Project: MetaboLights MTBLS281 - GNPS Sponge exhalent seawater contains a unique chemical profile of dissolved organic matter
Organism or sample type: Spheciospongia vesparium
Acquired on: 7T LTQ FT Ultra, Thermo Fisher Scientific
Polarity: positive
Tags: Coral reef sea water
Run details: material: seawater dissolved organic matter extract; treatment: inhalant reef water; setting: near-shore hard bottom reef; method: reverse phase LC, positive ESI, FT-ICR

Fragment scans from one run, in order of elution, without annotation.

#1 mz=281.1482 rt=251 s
263.0659,100
263.9594,25
235.0619,21
253.0916,11
237.0621,10
222.0755,9
262.0673,9
236.2189,7
245.1720,6
221.0410,6
207.0787,4
238.1753,4
220.0903,4
218.9299,3
192.9316,3
210.0594,3
181.0500,3

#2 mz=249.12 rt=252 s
231.0855,100
203.0713,26
221.0035,20
205.0002,18
232.0825,16
204.0424,13
230.2637,13
189.0770,9
206.9662,7
112.0386,6
176.1623,6
219.1374,6
164.1341,6
187.0746,6
217.0220,5
193.1262,5
206.0983,5
174.9547,4
163.1894,4
218.0445,4
176.9372,3
212.1856,3
191.1517,3
149.9573,3

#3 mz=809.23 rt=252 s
791.2455,100
762.8530,15
765.0543,10
792.1326,9
790.5137,8
800.3099,8
722.3340,7
632.3253,7
667.2876,7
737.1275,6
450.3411,6
773.4138,6
789.3958,6
705.8985,5
772.8317,5
457.0342,5
297.7259,5
481.3353,5
515.1635,4
292.2424,4
444.7404,4
339.3341,4
318.2032,4
633.6170,4
601.8721,4
745.3269,4
799.7836,4
640.1239,3

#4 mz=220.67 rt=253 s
203.0311,100
202.0007,92
175.0992,25
176.9962,24
174.0576,19
192.1188,14
204.0146,14
178.1153,14
176.0855,13
193.1227,9
161.0908,9
188.8825,8
160.0658,7
162.1055,7
147.0811,6
163.1442,6
164.9805,5
136.0539,5
164.1013,5
184.1726,5
179.0552,5
135.0847,4
188.0249,4
210.9942,4
122.0583,3
185.1336,3
170.0287,3
179.9921,3

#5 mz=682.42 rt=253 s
664.0055,100
665.0138,41
646.0028,28
638.1729,11
620.1938,11
647.0859,9
592.0824,9
629.0684,9
228.0365,8
668.3310,8
636.2406,7
619.4044,5
508.0238,5
498.0364,5
317.1980,5
552.2092,4
618.5596,4
593.3808,4
576.1506,4
665.9295,4
555.1058,4
397.3041,3
523.0468,3
463.3433,3
608.2682,3
613.8104,3
645.4862,3
501.2172,3

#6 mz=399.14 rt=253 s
381.0576,100
382.1039,26
363.0248,22
355.1037,15
353.1067,12
354.1574,8
337.0913,6
380.1886,5
335.0343,5
364.0841,4
214.0051,3

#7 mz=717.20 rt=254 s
699.1602,100
681.0889,39
655.2350,15
663.2899,12
673.0457,10
698.3203,10
672.4336,10
693.6898,9
615.8044,8
619.9284,8
699.9566,8
700.4993,7
645.1760,7
637.3659,7
452.1147,7
678.2599,7
581.1201,6
304.9763,6
438.3529,6
634.9862,6
487.1348,6
434.9934,5
674.5989,5
610.5553,5
315.1952,5
695.1533,5
586.0901,5
587.1387,4

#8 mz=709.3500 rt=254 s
691.0494,100
673.0662,31
692.2088,28
665.0652,19
677.4059,12
679.6476,12
637.0774,12
509.9034,10
674.0656,9
647.2486,9
545.1205,8
321.9758,8
645.8694,7
655.0131,7
629.0869,7
567.2984,7
393.9477,7
407.1185,6
593.1514,6
633.1788,5
611.2102,5
524.7293,5
341.1451,5
491.4135,5
513.2410,5
628.4538,5
434.2120,5
504.8171,5

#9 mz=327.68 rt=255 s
310.0967,100
309.1422,99
282.0391,17
283.0909,16
292.0684,15
281.0803,11
284.1553,10
311.0904,9
299.0015,9
291.0561,8
265.1504,8
264.1092,8
267.0443,7
266.1993,6
268.1701,6
269.2014,5
238.0636,4
254.1104,4
295.0392,4
300.1661,3

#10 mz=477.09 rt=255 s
459.0789,100
458.1937,46
460.0911,27
441.0014,24
432.1799,18
441.9776,12
433.1006,8
414.0616,8
440.2459,8
431.2091,6
423.0428,6
415.0864,5
430.1317,5
397.0373,4
413.0003,4
417.0552,3

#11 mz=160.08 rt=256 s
99.9323,100
141.9911,54
117.9772,14
127.9555,13
114.0077,11
142.9803,10
99.0767,8
119.0329,7
114.9592,5
116.0377,5
116.9908,4

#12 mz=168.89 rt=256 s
150.9627,100
150.0263,56
125.9422,50
140.9808,28
110.9592,27
152.0576,24
126.9693,22
124.9644,18
108.9376,17
122.8890,13
136.8962,10
124.1174,9
140.0706,8
139.0971,7
110.0226,5
122.0435,5
136.0674,5

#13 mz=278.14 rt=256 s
260.1033,100
231.9945,24
234.0303,23
261.0046,23
196.1156,20
242.1261,12
250.1330,10
218.0098,9
233.0789,9
177.9983,8
219.1710,7
236.0960,6
246.0252,6
216.0511,5
235.1902,5
204.9754,5
220.0948,3
201.1299,3
188.1462,3

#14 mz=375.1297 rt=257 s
357.1164,100
357.9908,42
356.1367,30
339.0848,17
331.1249,15
330.1443,15
313.2142,9
329.0760,9
315.1075,7
340.0364,6
314.1123,6
328.0906,5
343.2938,5
312.0483,5
332.1769,5
286.1158,4
316.1627,4
311.0630,4
338.0759,4
285.1405,3

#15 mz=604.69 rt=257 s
586.1270,100
587.0979,83
569.0357,29
560.2501,13
568.2456,12
588.0337,11
543.1829,9
558.0892,7
550.8770,7
542.1893,7
558.7667,6
524.9921,6
515.8807,5
561.1989,5
541.1918,5
595.6742,5
559.3280,5
497.1336,4
504.9860,4
550.0272,4
524.4822,4
523.0883,4
435.6896,3

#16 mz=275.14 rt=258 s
256.9886,100
258.0656,36
229.0805,26
231.0686,25
230.0212,19
181.0208,16
247.1070,11
239.0246,11
203.1571,10
216.1563,9
215.1228,8
243.2077,8
212.8846,6
214.1980,6
197.0329,6
212.0827,5
231.9906,5
201.1975,5
163.0627,5
246.0328,4
193.1272,4
194.9710,4
191.0905,4
245.1284,4
188.2097,4
186.9884,3
199.1674,3
217.1131,3

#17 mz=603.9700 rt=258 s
586.0931,100
585.0775,60
559.1826,22
560.2100,19
586.8296,17
566.9260,14
568.4658,12
569.1389,9
550.6852,9
542.2666,8
567.9066,8
558.0906,6
572.1253,6
556.8892,5
541.1647,5
455.9196,4
576.2966,4
420.1759,4
430.3083,4
594.1960,4
391.2264,4
561.6299,4
573.7311,3
540.1534,3
331.2239,3
584.3538,3
385.0991,3
345.1087,3

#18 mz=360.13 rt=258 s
342.0820,100
342.9550,52
325.0067,20
316.1409,15
324.0921,11
314.2417,10
299.9470,9
341.1638,8
315.2143,7
298.0511,4
313.7411,4
270.3289,4
271.1730,4
301.1819,3
298.9744,3
330.1830,3
350.9368,3

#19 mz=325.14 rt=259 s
307.0636,100
269.0750,39
268.1689,28
308.0193,23
281.0102,19
279.1056,17
289.1095,9
265.1501,7
262.9942,5
264.0964,4
261.1137,4
297.0782,4
238.2077,3
280.1888,3

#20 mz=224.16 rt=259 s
206.0254,100
178.0265,24
207.0544,19
164.9795,15
180.0417,11
196.0778,10
164.1743,9
182.9609,6
124.0518,6
109.9100,5
182.0846,4
179.1030,4
205.1247,3
162.1894,3
168.1686,3
188.1096,3
189.0544,3
151.0947,3

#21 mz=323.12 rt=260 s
305.0912,100
306.1141,21
279.0486,16
276.9762,16
287.1543,8
261.0624,6
278.0261,6
295.1711,4
263.0463,4
292.9127,4
291.1624,4

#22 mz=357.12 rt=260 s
339.0021,100
340.0929,34
338.1154,23
311.0761,16
321.0714,14
313.0754,13
312.1195,10
325.1707,7
322.0740,6
292.9768,5
295.1863,5
297.1221,4
314.2198,3
294.0652,3
329.0223,3
298.1290,3

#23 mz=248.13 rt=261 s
230.0637,100
248.1300,35
230.9076,9
220.0558,4
202.1678,4
204.0969,4

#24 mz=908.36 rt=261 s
890.0403,100
802.1641,47
863.9645,44
872.0322,44
881.5546,43
504.1406,29
467.0341,28
890.6950,26
873.1327,26
862.0875,24
891.2275,24
700.2368,23
559.6705,20
845.8289,18
419.9634,18
426.3535,18
586.3971,16
820.1552,15
380.1852,15
420.8942,14
877.4910,14
407.1958,12
385.2567,12
458.0754,11
464.9869,11
410.2077,11
864.5756,11
828.2515,10

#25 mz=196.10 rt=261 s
177.9618,100
178.9909,19
167.9497,13
150.0197,12
154.0647,10
164.0553,9
161.0113,8
140.0739,8
154.9233,7
177.0322,7
152.1340,6
134.9278,5
138.0684,4
98.0635,4
136.9090,4
108.9479,4
135.9149,4
167.0638,3
94.9616,3

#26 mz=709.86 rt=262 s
692.0898,100
691.0740,83
673.0479,22
674.1871,21
693.2029,17
665.2494,16
648.1542,15
644.9223,12
666.0585,11
412.3573,10
650.1356,10
655.9501,9
646.7059,9
675.0810,8
299.9646,8
593.4725,8
621.0945,8
481.2918,8
508.2232,8
687.1941,7
602.6887,7
662.9624,6
509.3962,6
546.1309,6
351.2020,6
559.0601,6
647.3383,5
622.9714,5

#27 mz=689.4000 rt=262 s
671.1724,100
672.1977,28
645.0870,16
653.2483,14
628.1828,13
581.2032,12
609.1556,12
653.9982,12
673.9810,9
657.1812,9
646.4585,8
617.8511,6
670.5894,6
642.7688,6
578.5629,5
335.9728,5
622.1373,5
278.0382,5
474.2038,5
396.7993,4
584.1843,4
561.5865,4
601.8013,4
520.1702,4
299.2639,4
435.1852,4
369.4045,3
658.3069,3

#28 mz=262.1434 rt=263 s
244.0118,100
216.0509,25
244.9991,24
218.1458,14
201.9945,11
234.1451,10
216.9949,9
220.0747,8
226.1000,7
203.0502,7
246.9878,6
243.0908,6
190.1371,5
198.0508,5
177.9767,5
221.0861,5
199.9930,4
230.1467,4
219.0989,4
204.2195,4
174.1531,4
206.1219,4
188.1196,3
232.1809,3
229.1364,3
136.9839,3
150.0921,3
160.1328,3

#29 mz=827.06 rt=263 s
809.2041,100
808.0997,47
581.1965,27
709.1078,20
782.3533,20
803.3951,17
790.2052,15
572.8189,14
795.3849,13
799.7737,13
738.3972,12
818.2408,12
468.1504,12
792.0203,12
791.0104,10
719.2390,10
620.9684,9
720.3855,9
553.1495,9
796.5121,8
766.3260,8
783.1332,8
638.1406,7
497.1984,7
798.0833,7
454.2578,7
474.0699,7
479.0948,6

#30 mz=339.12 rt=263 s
321.0277,100
322.0642,21
320.2725,15
293.0704,12
295.2123,10
303.0173,8
294.0903,7
277.1003,5
277.9438,5
279.1811,5
311.1638,4
275.0526,4

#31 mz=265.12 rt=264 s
246.9856,100
221.1122,17
219.1261,17
248.0759,13
229.0770,8
205.1399,4
237.1947,4

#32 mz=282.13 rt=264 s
264.0374,100
236.1111,83
222.1397,23
265.0827,18
224.1115,16
263.1232,15
191.0131,13
237.0183,12
240.1421,11
238.0500,9
194.2160,9
246.0637,9
220.1219,8
218.1251,8
208.1713,8
223.0494,6
254.2732,6
178.1534,5
221.0836,5
149.1002,5
176.1600,4
211.1086,4
219.0299,4
239.1778,4
168.0784,4
245.1157,3
209.0709,3

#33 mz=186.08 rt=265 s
168.0011,100
126.0459,41
139.9182,22
143.9230,22
169.0171,14
165.0293,13
127.0626,10
177.1846,10
98.0600,9
111.9808,8
149.9950,7
137.9776,7
141.8584,6
140.9724,6
154.0196,6
158.1488,5
153.1760,5
125.0435,4
88.0627,4
151.0602,4
130.0032,4
83.9051,3

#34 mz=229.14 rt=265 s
211.0313,100
115.8849,20
212.0294,15
146.9776,14
128.9133,9
193.0692,8
201.1977,8
168.9729,6
183.0882,5
198.1302,4
170.1597,3
184.1021,3
166.9930,3

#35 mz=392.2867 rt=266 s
374.0801,100
375.1014,51
356.9912,17
330.0668,14
348.2074,12
356.1759,11
349.1349,9
346.0724,8
332.0965,6
331.1503,5
347.1492,5
328.1968,5
148.9841,4
333.0431,4
359.9944,4

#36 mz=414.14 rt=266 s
396.0814,100
397.0978,28
370.2467,13
378.0501,12
354.0781,11
378.9916,10
368.1400,9
352.0896,6
414.1398,5
395.1305,5
369.0882,5
336.1836,4
334.2213,4
386.1742,4
350.1520,3

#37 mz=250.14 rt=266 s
232.0824,100
233.0258,23
206.0810,12
221.9823,9
190.0954,9
204.0581,9
188.0593,8
205.0714,5
231.0993,5
207.9914,4
213.9864,4
207.0519,3
217.9884,3
176.0919,3

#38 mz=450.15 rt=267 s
432.0974,100
433.0115,40
431.2194,18
406.1379,16
414.0790,16
415.0155,15
388.0918,9
404.2489,8
405.1095,7
389.2059,7
396.8972,6
386.1403,5
407.0269,5
387.1533,4
422.2052,4
390.2169,3

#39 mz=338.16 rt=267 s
320.1109,100
321.0767,24
302.0302,13
292.0602,11
294.2119,11
276.1357,9
278.0999,8
293.0959,6
302.9716,6
277.1613,3
280.1236,3
274.0576,3

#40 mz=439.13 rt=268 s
421.0795,100
422.2023,21
420.1108,19
403.0826,12
395.0457,11
393.1501,7
377.2681,6
394.1607,5
378.2240,4
379.1303,4
392.1943,4
403.9753,3
396.0912,3

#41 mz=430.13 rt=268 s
412.0503,100
413.0003,54
395.0548,24
394.1269,22
411.1664,18
386.2072,13
384.1470,9
377.0438,7
368.0787,6
385.0522,6
387.1469,6
398.1912,6
370.2027,5
401.9120,4
367.0654,4
338.2332,3
356.1509,3

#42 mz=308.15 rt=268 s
290.0875,100
291.0051,41
289.2444,21
264.1077,16
262.1057,13
272.1392,11
248.0860,10
263.1191,9
273.1251,6
247.2036,6
261.0701,5
222.2155,5
246.1430,5
276.0211,4
280.1554,4
233.9920,4
278.0553,3
265.2681,3
277.0006,3

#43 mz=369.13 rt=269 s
351.1046,100
350.1416,24
352.0751,22
332.9719,14
323.1325,13
325.1391,11
324.1936,8
307.1877,5
309.0805,5
308.0410,4
250.9748,4
305.0167,4
280.1253,4
333.9754,4
341.2666,4
296.9449,3
310.1199,3

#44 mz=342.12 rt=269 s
324.0954,100
325.0184,34
306.0835,10
296.0541,10
297.9827,8
297.0807,8
306.9652,6
314.2011,4
323.2242,4
278.1054,4
282.1223,4
280.2205,4
262.0821,4
279.1112,3
310.1095,3

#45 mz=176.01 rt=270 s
158.0133,100
129.9494,55
148.0841,49
159.0432,26
144.1511,15
134.8649,8
100.9617,7
167.8063,7
134.0332,7
114.9279,6
128.1413,6
133.0039,6
130.9526,5
132.0348,5
120.1501,4
84.0897,4
99.9957,4

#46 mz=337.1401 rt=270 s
319.1384,100
293.0822,16
320.0325,15
275.1249,9
290.9832,9
318.1449,8
276.1296,6
301.1998,5
277.0936,4
309.1314,4
292.1542,3
264.2860,3
301.9947,3

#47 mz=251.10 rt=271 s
233.0746,100
232.1736,58
207.1459,15
215.0016,11
234.1252,11
223.1287,8
205.0677,8
171.1372,6
190.1790,5
146.0332,4
191.1791,4

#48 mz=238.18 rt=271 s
220.1317,100
192.0145,19
221.0151,6
194.0452,6
178.0949,5
210.1240,5
201.9825,4
152.0407,3

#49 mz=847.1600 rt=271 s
829.0739,100
614.3198,26
828.5664,24
801.4160,22
827.9999,21
418.9406,15
811.2786,15
809.1992,15
730.2661,13
634.1434,12
783.2603,12
414.9832,11
535.1983,11
493.2552,10
457.4359,10
759.3925,9
376.1623,9
576.2443,9
512.3244,8
418.0949,8
392.9185,8
534.3924,8
360.2676,7
683.3954,7
812.3139,7
787.9265,6
339.9525,6
529.2440,6

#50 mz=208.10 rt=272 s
190.0399,100
162.0494,18
190.9283,18
179.9744,14
163.9870,11
152.0951,9
150.1382,7
148.0614,7
167.0495,6
166.0342,5
172.2057,5
199.0530,4
176.9727,4
140.0165,3
97.9747,3

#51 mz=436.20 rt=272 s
418.0511,100
222.0583,86
419.0090,44
408.1860,30
364.1691,23
400.0781,15
223.0607,14
392.1593,14
400.9714,13
390.1312,11
409.1328,10
374.1206,8
365.0884,8
391.0262,8
377.1320,6
304.2594,5
376.0332,4
372.1826,4
383.1043,4
393.2411,4
375.1195,4
232.0737,4
417.1379,4
353.9851,4
337.1583,3
336.3640,3
